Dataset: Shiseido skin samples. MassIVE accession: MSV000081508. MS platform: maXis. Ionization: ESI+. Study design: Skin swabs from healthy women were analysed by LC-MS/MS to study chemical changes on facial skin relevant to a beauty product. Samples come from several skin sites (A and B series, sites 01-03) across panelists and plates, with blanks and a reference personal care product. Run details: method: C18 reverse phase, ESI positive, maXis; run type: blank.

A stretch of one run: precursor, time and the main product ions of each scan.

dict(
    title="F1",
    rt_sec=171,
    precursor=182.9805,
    peak_list={131.9792: 37, 136.1138: 12, 159.9699: 100, 162.0034: 22, 163.9998: 27, 164.9751: 28, 166.9387: 25, 177.9783: 4, 180.9634: 26}
)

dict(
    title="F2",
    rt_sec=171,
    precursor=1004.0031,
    peak_list={159.0557: 26, 507.9084: 23, 611.1904: 28, 839.1650: 6, 868.9998: 10, 871.0038: 10, 888.6985: 47, 897.6324: 23, 898.3702: 6, 938.7297: 38, 944.0056: 100, 944.1066: 23, 945.0341: 66}
)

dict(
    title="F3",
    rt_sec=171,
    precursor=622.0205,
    peak_list={227.9468: 18, 267.9344: 6, 288.9356: 24, 294.9310: 11, 348.2612: 5, 361.7693: 4, 389.8435: 14, 392.7252: 7, 393.9779: 21, 401.8217: 13, 414.9589: 15, 428.8526: 20, 431.8399: 29, 445.2314: 22, 476.9927: 14, 479.8175: 21, 488.7997: 16, 491.7469: 15, 502.5397: 36, 503.6154: 5, 505.8446: 30, 528.2789: 27, 546.7937: 20, 571.8275: 32, 579.8774: 8, 588.7250: 16, 602.7682: 13, 603.1110: 17, 622.0291: 100}
)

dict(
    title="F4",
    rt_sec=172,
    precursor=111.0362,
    peak_list={79.0163: 100, 87.0027: 50, 90.0040: 48, 90.0937: 11, 91.0270: 48, 97.0274: 34, 99.0126: 95, 99.9504: 12, 100.0316: 54}
)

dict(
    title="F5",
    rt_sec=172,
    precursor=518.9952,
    peak_list={95.0111: 17, 246.9276: 48, 288.9696: 30, 311.1842: 7, 312.7469: 8, 329.3731: 7, 347.0106: 25, 353.1058: 31, 362.9677: 20, 368.3524: 11, 371.3333: 28, 386.4703: 36, 386.9896: 25, 428.2831: 30, 429.3048: 34, 434.0875: 23, 440.6852: 22, 442.4682: 41, 451.4790: 30, 452.8335: 24, 461.7925: 14, 462.7940: 21, 465.5282: 43, 471.2999: 27, 498.4811: 27, 501.0966: 24, 507.4995: 100, 507.9887: 28, 509.9966: 26, 511.0060: 10}
)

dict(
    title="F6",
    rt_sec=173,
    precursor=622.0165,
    peak_list={181.0507: 59, 292.9199: 37, 353.8229: 49, 372.0191: 61, 391.3875: 54, 392.8222: 17, 393.3704: 36, 393.9765: 37, 394.8451: 35, 419.9915: 81, 429.3454: 65, 440.9198: 91, 446.8611: 45, 447.0869: 31, 455.9849: 35, 457.9677: 26, 463.1549: 74, 464.8749: 39, 464.9486: 58, 466.3540: 100, 477.9835: 36, 480.8115: 57, 496.8483: 60, 516.8836: 66, 519.7950: 49, 524.8362: 25, 528.9549: 19, 533.7381: 60, 540.0049: 57, 558.0134: 51, 562.4875: 38}
)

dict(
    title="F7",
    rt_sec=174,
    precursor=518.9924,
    peak_list={238.8271: 5, 297.0652: 27, 308.9102: 49, 312.0252: 6, 377.9291: 33, 388.8829: 34, 395.9830: 38, 403.0898: 34, 403.9471: 27, 408.9326: 13, 409.2147: 5, 410.2823: 34, 423.8458: 19, 429.9466: 23, 433.9566: 8, 443.0162: 30, 451.4968: 42, 458.0416: 26, 474.9147: 25, 480.4714: 31, 483.9626: 33, 490.8294: 24, 498.4885: 40, 503.2558: 10, 504.3620: 45, 507.4982: 100, 508.7362: 6, 509.9109: 34, 516.5024: 36, 517.2950: 27}
)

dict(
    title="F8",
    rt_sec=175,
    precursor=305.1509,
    peak_list={191.0501: 15, 207.0524: 100, 225.1527: 11, 233.0700: 66, 260.9082: 64, 278.9234: 66, 294.9495: 47}
)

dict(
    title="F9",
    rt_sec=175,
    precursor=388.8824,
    peak_list={237.0422: 30, 243.8991: 70, 252.8650: 36, 271.9121: 44, 271.9215: 62, 272.8822: 91, 277.8860: 50, 292.8968: 43, 296.8451: 54, 316.8665: 32, 327.2401: 28, 338.3769: 66, 350.8537: 35, 351.8599: 35, 352.8701: 29, 354.8799: 23, 355.3620: 53, 359.2447: 100, 360.9366: 35, 368.8825: 70, 370.8827: 91, 373.1046: 39, 382.3647: 48, 382.8803: 14, 382.9623: 8, 386.8918: 63, 387.1262: 54, 387.1939: 53, 387.2267: 36}
)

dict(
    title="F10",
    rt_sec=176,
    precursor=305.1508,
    peak_list={207.0588: 89, 207.1044: 85, 208.9161: 100, 213.8810: 68, 229.0529: 57, 245.0723: 58, 251.0798: 35, 263.0524: 39}
)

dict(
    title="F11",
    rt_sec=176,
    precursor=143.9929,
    peak_list={84.9585: 100, 106.9630: 25, 115.9680: 16, 120.0263: 27, 121.0496: 36, 125.9863: 46, 133.9833: 23, 138.9907: 16}
)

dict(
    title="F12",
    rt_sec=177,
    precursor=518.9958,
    peak_list={246.9234: 40, 319.9120: 23, 330.9727: 14, 339.2200: 28, 342.9337: 24, 386.6771: 5, 388.8718: 7, 429.4224: 26, 452.8403: 12, 458.3029: 10, 467.8389: 23, 472.8149: 7, 474.8119: 9, 479.0213: 7, 482.7923: 22, 494.8234: 19, 498.0127: 20, 498.9286: 5, 498.9873: 17, 500.5623: 3, 507.4970: 100, 507.9947: 17, 508.5083: 29, 510.0063: 28, 516.6602: 4, 516.8806: 4, 517.3005: 18}
)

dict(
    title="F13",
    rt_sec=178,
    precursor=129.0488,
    peak_list={87.0105: 7, 129.0513: 100}
)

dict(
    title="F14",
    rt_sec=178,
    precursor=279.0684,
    peak_list={118.9736: 37, 133.0856: 26, 145.0161: 22, 163.0290: 39, 189.0472: 36, 201.0394: 30, 233.0606: 23, 233.8947: 30, 233.9171: 31, 234.0220: 43, 250.1995: 8, 251.0770: 100, 253.0593: 37, 260.9343: 25, 268.9475: 35, 279.0665: 32}
)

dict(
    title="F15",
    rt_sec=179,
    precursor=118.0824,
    peak_list={118.0843: 100, 118.1315: 16}
)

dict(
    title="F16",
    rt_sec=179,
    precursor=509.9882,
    peak_list={241.9028: 28, 275.1711: 34, 341.1003: 30, 374.9389: 45, 382.8754: 15, 386.8732: 17, 388.8877: 25, 392.8126: 6, 393.8297: 19, 394.8172: 23, 395.9422: 19, 414.8745: 15, 424.9687: 24, 431.8685: 30, 436.7911: 18, 436.8530: 30, 438.7782: 17, 448.8797: 11, 454.9290: 16, 474.2812: 19, 474.8215: 37, 475.9785: 4, 476.8769: 8, 498.4977: 38, 506.8133: 34, 507.5041: 100, 507.9916: 50}
)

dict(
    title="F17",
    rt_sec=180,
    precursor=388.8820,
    peak_list={161.0163: 37, 238.8686: 37, 250.9572: 31, 274.8982: 40, 280.8746: 24, 297.8487: 22, 298.8533: 48, 300.9293: 49, 302.8567: 8, 304.8254: 40, 310.9162: 40, 311.8874: 44, 312.9113: 25, 318.8390: 38, 320.8834: 34, 326.8515: 28, 331.0331: 38, 332.8471: 43, 341.3884: 43, 350.8640: 6, 352.8705: 84, 353.8622: 29, 353.9933: 26, 354.3538: 29, 359.2497: 42, 360.2450: 31, 366.3301: 27, 368.8865: 100, 369.8664: 71, 370.3167: 6, 370.8781: 68, 372.9040: 20, 373.1371: 13, 384.2854: 15}
)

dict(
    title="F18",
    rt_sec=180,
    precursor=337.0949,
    peak_list={84.9632: 31, 117.0910: 24, 173.1344: 19, 201.0673: 31, 230.9290: 25, 239.1308: 14, 274.9387: 22, 277.1357: 26, 291.2531: 6, 308.9215: 23, 318.9516: 31, 319.1083: 22, 334.6726: 14, 337.0980: 100}
)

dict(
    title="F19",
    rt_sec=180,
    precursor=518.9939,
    peak_list={150.9671: 19, 269.0935: 5, 299.9892: 18, 374.2685: 18, 395.4832: 14, 398.8533: 27, 405.8858: 22, 432.9251: 8, 433.9342: 15, 443.8498: 11, 455.9324: 8, 456.8154: 22, 481.0154: 21, 487.8991: 11, 492.9989: 15, 498.4922: 35, 502.5120: 5, 507.4955: 100, 507.9897: 15, 508.4897: 13, 509.9826: 18, 513.0168: 6}
)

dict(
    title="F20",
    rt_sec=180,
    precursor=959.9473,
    peak_list={610.6912: 53, 618.3156: 55, 658.7842: 32, 658.8980: 33, 696.3618: 13, 703.1938: 82, 703.7629: 39, 711.9521: 45, 736.6982: 69, 803.6943: 47, 809.7220: 48, 813.6784: 77, 821.3157: 53, 828.7274: 29, 837.7666: 14, 838.0598: 45, 879.5942: 100, 948.0929: 59, 950.4880: 58, 957.9562: 60, 958.0097: 51}
)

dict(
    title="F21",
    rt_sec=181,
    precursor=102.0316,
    peak_list={84.9809: 3, 88.0243: 100, 97.0282: 36, 99.5335: 31}
)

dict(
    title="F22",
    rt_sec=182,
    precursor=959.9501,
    peak_list={289.7675: 17, 327.9907: 55, 376.9671: 17, 452.7785: 50, 468.8664: 30, 626.7491: 53, 652.7143: 52, 683.7261: 90, 700.7203: 63, 714.7131: 12, 738.8834: 87, 775.7025: 94, 789.9852: 34, 816.6930: 63, 822.8209: 36, 825.6411: 45, 837.6526: 92, 846.6086: 58, 848.6322: 100, 863.6590: 59, 906.2611: 44, 906.6370: 75, 922.0051: 55, 958.2614: 20}
)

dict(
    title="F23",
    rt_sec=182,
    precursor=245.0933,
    peak_list={108.0260: 3, 245.0943: 100}
)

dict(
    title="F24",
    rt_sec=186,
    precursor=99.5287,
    peak_list={79.0178: 100, 87.9106: 63, 88.0279: 24, 97.0327: 56}
)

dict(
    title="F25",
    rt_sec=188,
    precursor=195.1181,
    peak_list={89.0615: 34, 105.0123: 26, 133.0829: 29, 134.0849: 11, 158.9692: 53, 159.9719: 18, 167.0360: 27, 168.9652: 20, 174.9855: 24, 176.9763: 100, 178.9769: 21, 179.0851: 32}
)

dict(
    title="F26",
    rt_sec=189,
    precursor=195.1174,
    peak_list={122.9497: 22, 158.0994: 21, 158.9724: 36, 176.9777: 100, 177.1143: 9, 177.9804: 11, 179.0870: 14, 179.1204: 25}
)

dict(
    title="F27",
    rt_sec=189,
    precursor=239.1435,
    peak_list={133.0893: 39, 157.0669: 25, 172.9953: 19, 177.0924: 18, 221.9931: 13, 223.1127: 23, 239.1455: 100}
)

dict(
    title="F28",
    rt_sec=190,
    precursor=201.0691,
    peak_list={167.0741: 21, 170.1958: 22, 176.9776: 100, 178.9700: 72, 183.1474: 74, 184.9695: 94, 194.9850: 98}
)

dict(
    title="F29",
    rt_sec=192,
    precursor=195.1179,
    peak_list={135.0411: 23, 151.0971: 8, 158.9735: 23, 167.0156: 17, 176.9778: 100, 177.1077: 13, 177.9770: 23, 179.0977: 24}
)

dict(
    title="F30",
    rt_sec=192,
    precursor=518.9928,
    peak_list={118.9973: 15, 129.0501: 31, 229.9157: 29, 254.8757: 17, 255.8894: 22, 283.0936: 6, 308.9125: 26, 312.9553: 22, 343.9980: 10, 344.6985: 5, 351.0763: 28, 357.8643: 30, 363.4337: 7, 372.4524: 29, 409.2799: 26, 425.0127: 19, 425.8446: 36, 433.0739: 8, 442.3456: 47, 446.8416: 19, 461.8254: 32, 498.4990: 29, 498.5753: 43, 507.3340: 13, 507.4998: 100, 507.6617: 7, 507.9904: 26, 508.4837: 42, 509.9619: 29}
)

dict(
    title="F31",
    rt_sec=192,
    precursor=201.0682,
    peak_list={140.9953: 10, 177.9779: 7, 180.9299: 5, 184.9684: 5, 201.0715: 100}
)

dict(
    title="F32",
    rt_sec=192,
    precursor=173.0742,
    peak_list={78.9831: 12, 127.0689: 17, 131.9312: 21, 156.9620: 15, 173.0777: 100}
)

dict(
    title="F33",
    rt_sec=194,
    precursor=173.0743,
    peak_list={149.9396: 7, 167.9489: 5, 173.0769: 100}
)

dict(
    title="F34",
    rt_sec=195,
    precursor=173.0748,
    peak_list={113.9656: 6, 124.9709: 8, 130.0361: 10, 133.9776: 8, 149.9453: 5, 150.0151: 7, 156.9584: 6, 173.0773: 100}
)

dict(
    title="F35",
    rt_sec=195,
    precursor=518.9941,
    peak_list={168.9920: 25, 200.9123: 49, 256.9736: 22, 274.8625: 25, 278.9024: 39, 306.3495: 33, 321.8515: 22, 321.9504: 14, 323.0885: 12, 340.9029: 12, 366.8409: 21, 372.8091: 35, 392.8947: 19, 395.4753: 39, 404.9920: 38, 407.1748: 9, 433.9671: 24, 435.9531: 27, 450.9160: 20, 451.8446: 26, 452.9741: 21, 454.8029: 20, 469.3000: 26, 473.7854: 7, 486.8241: 26, 497.9814: 12, 498.4919: 64, 498.9813: 57, 503.8880: 33, 506.8267: 19, 507.4936: 100, 508.0932: 12, 509.4716: 15, 511.7987: 6, 516.5085: 24, 517.0146: 29}
)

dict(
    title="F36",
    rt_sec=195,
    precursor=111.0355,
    peak_list={87.0052: 53, 88.0221: 100, 96.1284: 19, 97.0272: 70, 100.0321: 46, 100.9132: 10, 108.0193: 45}
)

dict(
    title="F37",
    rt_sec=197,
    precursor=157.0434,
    peak_list={121.0209: 10, 124.9759: 12, 133.9763: 13, 138.9922: 9, 142.9689: 2, 154.8942: 2, 155.0079: 2, 157.0471: 100}
)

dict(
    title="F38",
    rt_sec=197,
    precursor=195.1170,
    peak_list={89.0585: 15, 109.9605: 12, 133.0790: 15, 135.0401: 10, 158.9669: 17, 158.9872: 16, 169.0472: 10, 172.9671: 12, 176.9802: 100, 179.0697: 10, 179.0938: 15}
)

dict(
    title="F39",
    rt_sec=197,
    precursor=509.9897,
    peak_list={232.9195: 23, 245.8939: 15, 248.9134: 12, 292.8737: 33, 294.8886: 33, 321.9187: 30, 324.8751: 34, 376.8206: 20, 377.8936: 30, 378.8404: 19, 395.9790: 25, 415.8446: 23, 424.0305: 33, 424.4711: 29, 437.8087: 15, 442.4897: 37, 447.9821: 27, 451.4842: 32, 459.8357: 37, 462.9844: 20, 464.9532: 31, 466.8707: 25, 472.7823: 17, 480.9647: 20, 485.3111: 29, 492.8311: 11, 493.1461: 26, 498.4898: 52, 498.5809: 31, 499.1065: 20, 501.0260: 43, 506.8211: 20, 507.4948: 100, 507.9226: 36, 508.0023: 81, 508.4879: 33}
)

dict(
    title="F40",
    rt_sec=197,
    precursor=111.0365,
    peak_list={79.0183: 46, 88.0225: 35, 97.0266: 21, 99.0112: 100, 100.0287: 29}
)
